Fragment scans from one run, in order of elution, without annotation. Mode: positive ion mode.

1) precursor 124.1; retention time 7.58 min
M/Z|intensity
113.0|4
124.1|100

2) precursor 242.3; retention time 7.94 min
M/Z|intensity
123.1|5
184.5|4
184.9|9
226.2|4
242.3|100

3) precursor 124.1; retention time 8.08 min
M/Z|intensity
92.9|2
116.0|6
124.1|100

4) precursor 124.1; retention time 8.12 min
M/Z|intensity
83.1|12
84.0|4
95.0|5
116.0|9
124.1|100

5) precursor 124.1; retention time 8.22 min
M/Z|intensity
83.1|8
117.0|3
123.9|3
124.1|100

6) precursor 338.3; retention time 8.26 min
M/Z|intensity
85.1|4
95.1|3
97.1|8
109.1|5
111.1|4
114.1|5
123.1|3
125.1|3
137.1|4
139.1|3
157.2|3
165.0|4
168.1|3
177.2|3
182.4|3
184.2|8
198.2|5
242.8|4
254.2|8
265.2|3
268.3|3
279.2|3
303.3|3
304.3|3
321.3|14
322.3|3
338.1|16
338.3|100

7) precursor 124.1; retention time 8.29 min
M/Z|intensity
78.2|2
83.1|2
84.1|2
124.1|2
124.1|100
124.2|2

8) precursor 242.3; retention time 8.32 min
M/Z|intensity
133.0|5
185.0|6
190.1|6
203.0|5
225.3|5
242.3|100

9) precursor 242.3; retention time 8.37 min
M/Z|intensity
85.1|5
108.0|6
114.1|7
120.0|10
159.0|8
179.0|6
184.9|9
212.9|7
242.1|7
242.3|100
242.5|7

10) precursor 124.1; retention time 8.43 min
M/Z|intensity
82.1|3
101.9|2
116.0|2
117.0|3
124.0|3
124.1|100
124.3|2

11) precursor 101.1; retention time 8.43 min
M/Z|intensity
97.0|11
98.0|18
101.1|100

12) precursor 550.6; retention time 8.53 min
M/Z|intensity
99.0|4
113.4|5
129.0|4
140.1|7
163.1|4
184.9|4
219.9|4
242.0|4
243.9|5
274.9|4
282.2|5
282.3|5
293.0|4
298.4|10
299.3|6
314.8|4
327.0|4
344.8|5
384.7|6
389.2|4
474.1|6
485.7|4
547.4|6
547.5|6
548.6|5
548.9|4
550.6|100
550.7|6

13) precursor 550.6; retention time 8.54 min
M/Z|intensity
91.9|3
150.9|3
159.0|4
184.9|6
190.9|8
207.0|4
213.9|3
243.9|3
249.1|3
273.2|5
284.1|3
298.3|8
299.4|3
300.3|3
303.0|3
347.0|6
349.2|4
402.3|3
414.2|3
444.8|3
446.7|4
484.7|4
506.0|3
547.4|3
548.0|4
550.3|4
550.6|100
550.7|4

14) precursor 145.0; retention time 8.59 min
M/Z|intensity
122.0|100
124.0|5
132.0|18
145.0|16

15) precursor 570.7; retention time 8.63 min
M/Z|intensity
80.9|11
81.0|7
175.0|8
200.9|13
216.9|11
227.0|12
227.9|7
282.3|15
300.3|21
301.0|7
313.3|10
337.1|8
344.8|9
353.1|8
353.8|8
354.8|10
400.7|11
402.7|9
420.8|9
430.9|7
446.7|8
465.1|8
506.7|7
537.9|8
568.6|25
570.4|9
570.7|58
571.1|100

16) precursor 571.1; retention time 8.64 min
M/Z|intensity
80.9|8
117.1|11
151.0|8
184.9|11
186.6|8
190.9|17
211.0|11
229.0|10
278.8|8
284.3|8
342.8|15
344.2|9
346.8|12
383.3|13
401.0|9
413.8|9
433.2|8
436.9|13
442.7|8
482.8|12
567.6|8
568.2|9
568.6|18
570.7|87
570.8|18
571.1|100
571.1|14
571.4|50

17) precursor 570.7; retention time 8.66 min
M/Z|intensity
81.0|11
82.9|11
191.9|5
203.1|6
215.1|5
227.0|6
235.1|5
237.1|8
265.3|6
270.9|7
273.2|7
282.3|20
300.3|9
321.9|7
329.2|6
342.8|6
369.8|7
385.7|10
402.7|7
402.9|5
404.0|6
410.6|10
427.7|8
567.0|6
568.6|24
570.4|8
570.7|73
571.1|100

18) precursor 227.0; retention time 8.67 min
M/Z|intensity
81.1|9
90.9|7
91.0|100
93.0|7
100.0|7
109.0|5
118.0|5
128.0|9
137.1|9
140.0|6
158.9|5
158.9|7
159.0|25
162.0|12
164.0|14
169.0|7
180.0|13
185.0|7
185.1|7
210.9|6
226.9|5
227.1|8
227.2|5

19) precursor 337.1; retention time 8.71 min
M/Z|intensity
152.0|6
186.1|11
201.0|6
232.9|5
252.9|7
256.1|5
293.1|5
300.8|7
335.2|14
337.0|6
337.1|100
337.2|5

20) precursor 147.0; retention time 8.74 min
M/Z|intensity
124.0|100
134.0|15
142.0|5
147.0|18
147.1|5

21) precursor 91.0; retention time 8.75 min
M/Z|intensity
88.0|100
89.0|57

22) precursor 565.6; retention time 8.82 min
M/Z|intensity
91.0|8
104.1|6
175.1|8
184.9|18
201.0|10
211.1|8
227.0|14
267.3|5
281.3|22
282.3|90
283.3|8
284.8|9
291.2|6
299.3|14
309.3|14
310.2|6
310.3|88
311.3|21
313.3|7
327.3|6
352.8|15
400.7|8
404.7|6
422.3|6
562.4|6
563.4|12
565.5|5
565.6|100

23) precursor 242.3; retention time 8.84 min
M/Z|intensity
85.1|10
146.1|6
152.0|10
170.1|6
184.9|13
198.1|6
220.9|5
230.9|6
242.3|100

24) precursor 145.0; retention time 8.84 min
M/Z|intensity
122.0|100
124.0|8
132.0|21
145.0|20

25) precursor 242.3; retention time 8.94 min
M/Z|intensity
91.0|8
108.0|6
113.1|9
174.1|8
184.2|7
184.9|24
212.1|8
226.2|8
242.1|14
242.2|7
242.3|100

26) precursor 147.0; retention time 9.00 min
M/Z|intensity
107.0|4
119.0|7
122.0|8
124.0|100
134.0|14
147.0|19

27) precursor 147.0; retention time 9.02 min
M/Z|intensity
122.0|11
123.0|8
124.0|100
134.0|23
147.0|49
147.1|4

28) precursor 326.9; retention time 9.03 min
M/Z|intensity
80.9|7
91.0|100
159.0|29
161.0|8
179.2|7
190.9|5
190.9|5
207.1|6
208.9|5
233.9|6
234.2|10
235.9|7
240.1|9
243.9|7
256.9|5
261.9|6
261.9|13
263.9|5
279.9|7
283.2|12
286.3|5
286.9|8
325.2|5
327.0|6
327.1|8

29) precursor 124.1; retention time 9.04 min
M/Z|intensity
84.0|1
116.0|1
117.0|1
122.0|1
124.0|4
124.0|2
124.1|100

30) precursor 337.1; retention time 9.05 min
M/Z|intensity
152.1|12
184.9|7
300.8|5
335.2|7
335.2|8
337.1|14
337.1|100
337.2|9

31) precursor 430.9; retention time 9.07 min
M/Z|intensity
91.0|22
104.0|6
116.3|12
131.5|11
159.0|27
188.9|6
196.0|6
203.1|10
227.0|100
242.8|8
259.9|6
285.8|6
291.2|6
325.4|12
340.2|7
346.8|8
414.3|6
428.3|6
429.2|7
429.3|14
429.3|6
429.4|6
431.2|7

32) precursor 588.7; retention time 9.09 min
M/Z|intensity
80.9|20
134.9|12
147.0|12
182.9|11
184.9|13
201.0|14
223.1|13
250.8|13
251.1|16
284.8|20
324.8|12
352.8|48
352.9|14
353.8|17
354.8|15
418.8|12
420.7|14
420.8|19
421.8|13
423.0|16
448.4|22
455.2|12
477.0|11
544.7|15
554.7|13
561.7|13
588.4|24
588.5|100

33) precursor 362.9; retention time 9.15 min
M/Z|intensity
91.0|44
141.1|7
159.0|53
162.9|5
184.9|8
226.9|100
237.1|7
324.8|4
331.8|5
341.0|4
361.1|4
361.2|9
361.3|7

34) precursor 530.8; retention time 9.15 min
M/Z|intensity
83.1|5
91.0|9
159.0|18
160.0|5
161.0|5
177.0|5
190.9|15
191.0|5
191.9|5
216.1|5
227.0|100
229.0|10
259.9|5
312.2|5
316.0|5
346.8|9
361.2|6
362.9|5
362.9|7
363.9|7
397.0|5
398.2|6
447.0|5
485.4|6
486.7|5
489.0|5
529.3|5
530.8|5

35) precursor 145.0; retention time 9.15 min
M/Z|intensity
122.0|100
124.0|8
132.0|18
145.0|15

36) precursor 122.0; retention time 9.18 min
M/Z|intensity
105.1|4
122.0|100
122.1|11
122.1|8

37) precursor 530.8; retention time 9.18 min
M/Z|intensity
91.0|5
91.0|17
106.8|6
159.0|32
161.0|7
177.6|11
190.9|5
191.9|6
192.9|7
200.9|6
208.9|19
220.9|5
227.0|100
229.0|4
229.0|6
278.1|5
284.8|6
310.8|4
344.0|4
389.9|6
393.0|5
397.1|5
400.8|6
415.1|4
462.9|5
506.5|5
510.0|5
529.2|7

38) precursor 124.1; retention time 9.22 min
M/Z|intensity
83.1|4
104.9|1
116.0|1
124.0|3
124.0|1
124.0|1
124.1|100

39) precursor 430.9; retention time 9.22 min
M/Z|intensity
80.9|7
91.0|18
156.1|8
158.9|7
159.0|18
184.9|4
190.9|6
192.9|6
223.0|5
226.9|8
227.0|100
229.0|5
229.8|4
237.1|7
252.9|6
260.8|8
264.9|5
338.1|6
355.3|5
362.9|6
387.2|7
392.9|5
428.3|4
428.4|6
429.3|11

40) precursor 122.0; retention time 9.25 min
M/Z|intensity
94.0|11
117.0|6
122.0|100
122.1|24

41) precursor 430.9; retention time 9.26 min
M/Z|intensity
91.0|26
95.1|6
159.0|15
179.1|4
226.9|6
227.0|100
228.0|4
229.0|7
252.9|10
280.9|5
320.9|10
337.3|4
346.8|4
354.4|5
362.9|4
366.0|6
386.0|5
428.3|6
429.3|4
431.2|5
431.3|6

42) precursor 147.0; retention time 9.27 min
M/Z|intensity
122.0|4
124.0|100
134.0|17
147.0|21

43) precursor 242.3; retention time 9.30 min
M/Z|intensity
108.0|12
134.2|7
159.0|9
180.0|8
184.9|14
213.1|5
238.9|5
242.2|6
242.3|100

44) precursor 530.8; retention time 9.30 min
M/Z|intensity
91.0|12
130.9|5
157.1|5
157.9|4
158.6|6
159.0|15
184.8|4
190.9|12
201.0|6
206.1|4
209.9|8
227.0|100
228.0|11
361.9|4
362.9|11
367.0|6
461.2|5

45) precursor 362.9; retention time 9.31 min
M/Z|intensity
91.0|100
140.1|10
159.0|97
184.9|6
196.9|6
211.1|6
226.9|14
226.9|14
227.0|74
227.9|6
237.0|9
319.0|9
341.0|8
363.0|11
363.1|12
363.2|9

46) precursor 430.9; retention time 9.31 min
M/Z|intensity
82.9|8
91.0|15
127.1|8
128.0|6
159.0|32
167.1|9
184.9|10
192.9|5
205.1|8
226.6|8
226.9|8
227.0|100
227.6|6
244.8|5
252.9|6
313.1|7
315.2|10
320.9|14
358.2|8
362.0|7
362.9|7
415.0|7
428.3|7
428.3|10
428.9|5
429.3|5
429.3|15

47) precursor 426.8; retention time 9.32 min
M/Z|intensity
91.0|100
133.0|4
141.0|8
159.0|5
184.9|4
190.9|13
191.0|4
203.0|5
213.0|6
220.9|6
226.9|18
268.8|8
284.8|5
290.8|5
298.2|5
310.3|6
310.8|4
317.0|4
319.3|6
359.0|10
382.3|4
385.0|5
387.0|5
409.4|4
424.5|9
425.3|5
425.3|8
427.2|6

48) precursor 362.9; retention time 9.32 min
M/Z|intensity
91.0|74
99.1|4
158.9|5
159.0|63
162.9|6
227.0|100
227.0|7
227.9|5
297.1|5
299.1|6
342.8|4
361.1|11
363.0|6

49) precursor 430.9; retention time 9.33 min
M/Z|intensity
91.0|16
159.0|19
184.9|28
191.9|4
193.1|4
197.0|5
201.0|6
206.9|5
216.0|7
226.9|6
227.0|100
228.0|4
229.0|8
240.2|5
267.6|4
311.3|4
320.9|5
362.9|7
374.2|5
412.4|6
429.1|4
429.3|10
429.4|4

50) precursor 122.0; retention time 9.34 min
M/Z|intensity
121.1|8
122.0|100
122.0|10
122.1|10
122.1|15

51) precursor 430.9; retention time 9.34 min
M/Z|intensity
91.0|19
159.0|22
184.9|17
227.0|100
294.9|7
318.9|5
320.9|5
349.1|5
387.1|5
429.2|4
429.3|4

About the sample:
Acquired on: impact
Method: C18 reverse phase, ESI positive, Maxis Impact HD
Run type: blank
Data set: Malawi Legume Study
Keywords: Stool, metabolomics
Accession: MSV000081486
